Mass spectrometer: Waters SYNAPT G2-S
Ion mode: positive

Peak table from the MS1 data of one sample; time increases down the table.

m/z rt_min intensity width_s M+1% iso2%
167.153 23.26 1.5e2 12 - -
702.538 23.28 1.2e2 11 - -
189.111 23.29 1.2e2 10 - -
306.305 23.31 3.6e2 16 - -
375.214 23.31 2.2e2 19 - -
801.254 23.31 1.6e2 15 - -
198.973 23.31 1.4e2 4 - -
199.180 23.33 2.7e2 12 - -
637.457 23.33 1.2e2 11 - -
348.327 23.35 2.5e2 8 - -
209.153 23.35 2.3e2 19 - -
551.632 23.36 1.9e2 5 - -
335.342 23.36 1.3e2 14 - -
399.246 23.38 2.6e2 11 - -
180.979 23.38 2.1e2 19 - -
262.981 23.41 3.4e2 14 - -
550.621 23.41 2.6e2 16 - -
125.107 23.41 1.8e2 13 - -
173.078 23.41 1.6e2 24 - -
687.196 23.43 3.4e2 32 46 -
257.967 23.43 2.0e2 11 - -
187.126 23.43 1.7e2 13 - -
731.136 23.43 1.5e2 10 - -
346.309 23.44 1.9e2 19 - -
181.170 23.44 1.9e2 38 - -
284.045 23.44 1.4e2 22 - -
702.533 23.44 1.3e2 13 - -
516.540 23.46 2.0e2 32 - -
762.208 23.46 1.7e2 8 - -
285.041 23.46 1.5e2 11 - -
261.132 23.46 1.2e2 12 - -
801.242 23.48 2.6e2 19 - -
230.247 23.48 2.3e2 19 - -
715.162 23.48 2.0e2 26 - -
338.973 23.48 1.9e2 4 - -
149.022 23.48 1.7e2 11 - -
375.208 23.48 1.4e2 6 - -
233.077 23.48 1.3e2 10 - -
167.154 23.48 1.2e2 20 - -
125.020 23.49 1.9e2 15 - -
